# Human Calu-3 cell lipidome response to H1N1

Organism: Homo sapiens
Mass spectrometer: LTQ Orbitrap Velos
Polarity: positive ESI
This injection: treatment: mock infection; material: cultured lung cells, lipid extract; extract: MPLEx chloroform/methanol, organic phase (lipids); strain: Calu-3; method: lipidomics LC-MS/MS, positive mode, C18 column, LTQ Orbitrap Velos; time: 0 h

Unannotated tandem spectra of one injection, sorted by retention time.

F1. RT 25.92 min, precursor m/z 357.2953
114.976 10
133.109 5
151.058 2
227.133 7
245.206 24
247.277 21
265.217 100
283.282 68
315.334 2
339.268 92
340.214 5
348.833 2

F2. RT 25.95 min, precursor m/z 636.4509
184.021 100
353.211 3
581.361 21
592.388 3
618.363 11
619.500 7
627.922 3

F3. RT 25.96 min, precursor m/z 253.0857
95.084 18
97.100 6
108.925 66
109.100 15
116.966 48
121.099 7
123.079 5
123.115 9
126.935 11
132.961 23
137.130 5
150.954 19
168.982 100
192.999 17
195.033 41
196.166 8
211.027 6
217.193 7
229.920 63
235.164 9
235.201 6
239.916 13

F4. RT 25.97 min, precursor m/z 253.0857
97.106 4
111.077 6
113.079 4
115.097 3
123.140 2
135.110 3
151.164 3
153.167 3
155.106 5
169.073 5
175.076 4
193.043 40
195.011 100
196.132 3
197.114 7
207.211 12
211.042 56
217.122 11
221.046 2
235.169 77
236.218 5
244.031 2

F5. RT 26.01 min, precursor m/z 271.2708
109.100 2
113.131 3
128.952 3
158.151 10
159.147 100
181.031 5
193.020 4
211.907 2
213.907 4
229.920 12
230.924 13
231.918 53
240.919 3
241.914 16

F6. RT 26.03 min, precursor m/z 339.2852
93.069 2
95.084 17
97.064 2
97.100 12
107.084 4
109.100 12
111.079 3
111.115 7
121.099 13
123.115 6
125.094 3
135.115 14
137.131 3
139.110 3
149.130 9
151.146 3
163.146 5
165.161 2
177.161 2
247.238 12
265.249 22
339.285 100

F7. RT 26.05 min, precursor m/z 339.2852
81.093 5
95.084 3
109.104 3
121.090 3
123.089 3
125.127 4
135.080 4
149.111 5
157.049 2
163.185 5
177.175 3
185.154 3
195.250 3
199.154 4
213.163 4
227.132 5
247.196 30
265.189 100
279.195 7
283.321 31
303.256 4
321.206 24

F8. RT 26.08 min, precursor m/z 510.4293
97.100 4
104.106 100
105.109 7
111.115 2
124.998 12
133.084 45
167.978 4
177.110 7
181.024 6
182.027 2
184.071 42
185.074 4
240.096 3
241.101 3
449.234 9

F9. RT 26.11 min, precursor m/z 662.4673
184.019 100
393.271 2
444.283 4
521.460 4
564.500 2
576.571 2
577.263 4
602.432 7
604.541 3
606.463 3
626.432 2
644.444 17
645.461 3

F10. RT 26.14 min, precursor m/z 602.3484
166.020 24
219.171 16
241.153 3
384.184 21
602.347 100

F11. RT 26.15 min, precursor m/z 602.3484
165.973 26
219.111 6
241.178 7
384.178 100

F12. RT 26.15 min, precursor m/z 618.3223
109.100 9
114.120 4
128.951 5
134.885 6
159.927 3
200.003 4
215.906 4
225.923 4
229.140 24
249.177 4
392.815 5
414.819 4
562.259 5
602.334 5
618.320 100

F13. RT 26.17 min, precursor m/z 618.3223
205.067 16
229.177 19
306.272 15
347.118 14
390.378 100
400.317 50
407.336 13
497.440 15
504.432 24
531.497 19
533.062 40
556.757 15
558.273 59
559.448 33
560.463 16
562.523 53
565.626 12
574.195 28
575.416 14
599.643 17
600.367 88
600.975 15

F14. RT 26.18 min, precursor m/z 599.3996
104.106 8
133.085 3
146.979 3
219.171 96
220.174 100
221.177 41
261.113 2
540.306 18

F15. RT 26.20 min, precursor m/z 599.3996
219.135 100
220.146 99
221.174 39
525.454 3
526.371 8
540.303 2
541.284 5
543.344 3
555.231 2
581.301 17
582.365 41
595.218 2

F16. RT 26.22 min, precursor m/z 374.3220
188.229 16
216.264 6
217.997 15
241.215 12
271.111 11
281.067 6
283.350 16
289.130 21
290.307 8
310.814 19
316.053 11
317.099 6
329.054 7
330.029 8
331.038 6
338.281 8
339.279 28
344.208 9
356.436 100
357.307 37
358.091 31
365.767 7

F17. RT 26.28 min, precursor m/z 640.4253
372.256 5
383.364 6
423.311 7
438.347 4
453.434 7
464.464 6
471.014 5
479.453 8
511.383 4
537.520 9
542.323 6
553.301 9
579.725 5
580.527 7
582.184 12
583.419 26
584.274 100
598.281 4
613.293 5
622.482 40
623.572 10
631.319 6

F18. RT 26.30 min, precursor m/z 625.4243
219.208 33
269.088 45
327.278 37
339.411 25
369.074 47
406.304 69
407.207 91
425.343 31
437.345 28
453.169 31
469.177 32
487.471 26
495.699 31
501.475 39
536.560 50
540.242 72
565.784 29
567.251 100
579.692 29
589.360 42
593.220 26
607.342 80

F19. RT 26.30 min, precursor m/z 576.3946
104.106 49
184.071 100
258.107 2
393.332 2
558.384 9
576.394 18

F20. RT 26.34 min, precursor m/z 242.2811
97.039 3
110.138 3
115.032 5
134.140 3
141.142 10
142.142 5
143.032 10
157.192 4
179.119 3
182.164 14
182.815 7
184.163 14
196.197 8
197.155 14
199.121 10
200.005 11
206.247 11
207.136 16
210.058 9
214.256 18
224.253 100
225.206 52

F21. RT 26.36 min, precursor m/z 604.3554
165.934 15
166.949 3
220.229 2
242.161 3
321.106 1
322.203 1
339.242 1
348.109 1
384.169 17
385.162 31
386.186 16
493.366 1
517.398 1
519.202 1
543.637 1
544.440 2
546.436 1
579.832 1
586.138 4
587.452 3
595.837 1
604.348 100

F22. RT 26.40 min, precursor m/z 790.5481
183.994 4
382.194 2
398.233 2
526.285 2
553.430 2
591.348 4
605.576 100
606.353 2
649.696 4
692.663 3
702.905 2
703.604 7
731.632 16
732.355 4
733.648 2
747.843 3
754.431 5
767.239 4
772.456 12
773.533 12
787.618 2

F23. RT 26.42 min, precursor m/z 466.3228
155.008 4
294.312 100
312.322 42
392.287 12
448.312 19
466.320 27

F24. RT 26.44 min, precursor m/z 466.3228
294.351 3
312.276 29
423.320 2
448.322 100
449.353 16

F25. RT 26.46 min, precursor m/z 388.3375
114.090 7
119.084 6
132.100 100
150.110 5
283.259 74
296.327 2
388.338 23

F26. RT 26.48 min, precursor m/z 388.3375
132.048 25
283.259 100
328.339 3
346.389 3
352.231 2
370.330 16
371.182 40

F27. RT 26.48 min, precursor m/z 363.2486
95.084 10
98.946 4
101.119 4
102.023 4
105.946 5
109.100 9
123.115 7
124.948 4
133.084 6
149.021 100
198.151 4
202.906 4
211.116 5
211.147 6
251.043 6
251.176 7
252.127 4
254.249 5
257.776 5
264.990 5
270.302 5
322.849 11

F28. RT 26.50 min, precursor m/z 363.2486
99.038 41
148.987 15
155.121 2
167.019 3
195.176 3
205.158 2
233.081 3
247.063 100
251.138 3
265.059 25
279.030 2
280.982 3
287.231 3
300.187 4
303.066 7
305.278 2
307.179 4
318.261 3
321.163 4
327.197 4
345.266 37
346.264 7

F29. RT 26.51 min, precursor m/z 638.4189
102.017 4
106.880 4
173.969 4
184.070 9
185.229 4
191.078 4
213.211 4
218.111 4
226.980 4
280.987 4
303.246 4
363.165 9
380.309 9
393.072 4
394.089 6
395.079 6
471.123 5
475.320 4
526.172 21
527.182 39
582.236 23
583.240 100

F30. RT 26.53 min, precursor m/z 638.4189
380.320 3
515.788 3
526.088 3
527.247 4
554.032 3
579.310 4
581.585 4
582.284 12
583.281 100
609.565 2
621.316 11
622.378 5

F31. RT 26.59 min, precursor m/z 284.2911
125.096 4
138.082 5
143.930 4
149.128 5
170.107 12
178.192 11
192.086 6
206.973 3
210.036 5
214.211 9
224.112 4
226.086 6
233.171 6
239.220 9
242.254 10
247.190 5
248.215 15
249.218 9
266.232 100
267.215 38

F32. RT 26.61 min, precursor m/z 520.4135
309.269 10
502.741 11
503.431 100

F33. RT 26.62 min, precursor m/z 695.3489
104.106 7
112.136 4
136.024 4
138.102 4
146.182 4
166.987 4
184.071 100
185.074 14
211.087 4
240.169 4
379.728 4
394.264 5
438.208 6
455.844 5
474.298 7
496.730 4
505.347 6
506.341 8
508.366 5
571.972 5
619.185 5
671.572 5

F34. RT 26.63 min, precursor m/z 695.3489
184.123 80
254.143 23
413.273 49
439.058 21
492.573 23
506.705 35
507.533 30
533.445 83
549.581 26
565.514 22
576.579 22
597.572 71
610.490 62
614.023 24
634.749 44
635.575 28
637.038 57
663.752 49
676.618 69
677.643 100
678.507 57
686.582 24

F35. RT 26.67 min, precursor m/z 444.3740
216.034 19
224.014 7
247.045 11
254.107 8
294.147 12
315.192 7
321.254 10
323.291 6
329.091 11
350.855 12
353.163 11
361.384 10
370.119 6
385.278 18
387.317 7
398.060 12
401.249 15
405.952 6
417.124 9
426.362 100
427.439 46
435.753 19

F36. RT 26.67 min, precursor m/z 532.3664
104.106 38
473.293 100
532.366 10

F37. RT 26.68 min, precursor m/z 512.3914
104.106 100
105.109 37
106.109 4
124.998 4
184.070 18
185.074 7
186.075 5
512.390 62

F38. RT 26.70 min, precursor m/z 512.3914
105.109 28
106.126 12
184.045 12
195.160 6
227.258 6
283.261 12
327.215 8
367.332 5
407.302 10
425.305 7
427.406 9
449.274 8
452.288 11
453.209 9
467.476 6
468.099 10
471.173 15
476.582 4
477.373 8
494.441 100
495.389 65
503.288 6

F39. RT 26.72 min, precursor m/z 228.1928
97.092 2
109.062 2
151.078 3
175.101 33
193.108 85
210.155 16
211.097 100

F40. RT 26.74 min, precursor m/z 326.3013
88.058 100
99.089 2
183.100 6
204.175 2
206.008 4
221.034 2
222.070 6
225.273 3
239.247 8
248.155 2
249.008 3
250.071 2
251.058 5
254.179 2
265.214 3
266.101 32
267.156 15
268.099 3
281.144 5
290.288 6
308.245 40
309.245 24

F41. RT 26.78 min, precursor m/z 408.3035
152.141 6
206.083 7
220.148 11
221.186 85
222.209 13
248.047 13
249.211 18
250.143 100
266.141 70
267.283 7
268.189 7
334.406 14
345.197 6
348.230 8
362.303 41
363.272 9
372.339 9
373.238 10
376.155 16
390.350 27
391.389 29
406.291 29

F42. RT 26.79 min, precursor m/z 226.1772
163.140 3
173.107 32
191.104 32
208.122 100
209.111 69

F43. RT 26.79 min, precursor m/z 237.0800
116.966 79
134.977 10
152.987 3
195.033 100
237.080 7

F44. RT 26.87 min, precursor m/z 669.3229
165.029 6
195.039 100
307.105 4
363.167 14
369.178 6
419.229 2
501.136 4
557.198 45
613.260 42
669.321 12

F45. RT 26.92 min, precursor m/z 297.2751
95.084 27
97.064 10
97.100 29
107.084 12
109.100 25
111.079 11
111.115 22
121.099 27
123.115 15
125.094 14
135.115 42
139.110 15
149.130 38
153.125 13
163.146 27
167.140 11
177.161 22
191.176 15
193.098 10
247.238 100
265.249 61
297.274 27

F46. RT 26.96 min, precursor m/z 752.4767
183.968 100
392.321 4
449.312 6
512.305 2
534.232 3
611.545 3
656.054 3
689.436 3
691.690 6
692.597 3
693.557 6
694.487 3
707.493 3
708.576 5
709.454 3
716.264 3
734.177 10
735.357 13
737.414 2

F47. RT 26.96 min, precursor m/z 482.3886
104.106 100
124.998 3
133.084 9
155.008 3
184.071 17
283.173 3
310.305 4
341.300 26
421.268 5

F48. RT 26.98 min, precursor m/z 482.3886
104.041 5
283.153 5
341.336 26
419.020 2
421.237 4
425.773 2
439.351 10
453.232 2
464.397 100
465.472 31
473.246 3
473.888 8

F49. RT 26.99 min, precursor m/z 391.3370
93.053 5
101.058 7
115.074 8
119.069 6
131.068 25
133.084 11
149.021 100
149.079 19
167.031 7
167.089 8

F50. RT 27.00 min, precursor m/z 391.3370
93.060 4
103.098 3
113.126 13
118.978 3
131.030 37
133.129 11
141.137 4
149.000 89
155.190 3
167.029 53
195.214 6
251.101 4
261.200 8
279.085 43
281.288 38
299.287 74
317.339 13
331.233 3
343.278 7
355.325 20
373.389 100
374.262 5

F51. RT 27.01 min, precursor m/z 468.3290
294.311 51
295.315 36
296.318 100
312.322 18
313.325 12
314.328 47
392.284 2
393.290 4
394.293 17
450.319 31
468.329 27

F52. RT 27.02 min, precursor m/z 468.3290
312.320 7
313.309 7
314.295 17
425.295 3
448.348 4
449.402 11
450.329 100

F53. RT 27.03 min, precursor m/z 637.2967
184.071 10
337.019 7
353.183 11
393.081 17
469.110 5
525.171 41
581.232 100
581.324 3

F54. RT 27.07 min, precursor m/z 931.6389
448.344 8
466.373 100
532.963 2
607.274 2
661.357 4
675.448 2
689.446 3
716.814 5
783.309 2
797.224 3
809.654 4
843.208 4
847.401 4
868.786 3
872.789 4
873.895 2
879.376 3
889.392 3
913.501 5

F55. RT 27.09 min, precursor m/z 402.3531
98.095 2
116.105 2
156.136 14
174.146 99
269.244 74
283.259 7
384.342 5
402.352 100

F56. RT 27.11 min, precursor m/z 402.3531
156.136 4
174.092 43
269.222 100
283.263 9
384.245 14
385.255 3

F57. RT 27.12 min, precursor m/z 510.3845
104.106 100
124.998 3
167.977 3
184.071 17
449.234 7
510.384 42

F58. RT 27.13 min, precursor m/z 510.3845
104.083 23
167.985 6
184.138 2
449.242 100
451.338 3
492.448 7
493.442 4

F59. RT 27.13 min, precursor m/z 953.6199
274.951 15
286.999 9
292.967 10
294.313 8
299.983 15
312.320 23
317.995 16
330.977 46
445.262 47
488.300 19
512.228 12
537.271 7
543.227 11
550.249 15
568.255 48
581.240 9
586.267 16
599.250 100
738.563 8
849.518 18
867.525 24
869.195 8

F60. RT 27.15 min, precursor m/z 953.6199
445.394 13
488.362 100
568.331 5
599.478 4
611.446 76
613.348 3
642.361 42
707.436 3
738.800 4
768.504 3
810.540 3
861.630 30
868.869 3
892.707 61
893.759 5
895.861 4
910.678 23
917.722 4
918.765 6
923.531 3
935.377 10
936.688 3

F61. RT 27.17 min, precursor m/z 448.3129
294.267 100
295.265 63
388.208 3
390.341 2
391.394 3
392.100 7
413.409 3
430.260 6
431.238 11
432.085 5

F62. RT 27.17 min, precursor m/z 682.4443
117.089 3
133.084 18
177.110 7
184.071 3
353.182 9
581.271 22
637.332 100

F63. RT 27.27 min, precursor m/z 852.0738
376.264 4
583.475 4
602.943 4
622.630 4
644.782 4
645.654 3
669.305 11
761.511 8
765.500 6
766.610 3
790.507 6
791.408 6
792.495 13
793.730 21
808.260 4
816.237 4
821.351 6
826.080 8
831.205 3
833.786 8
835.011 100
845.122 3
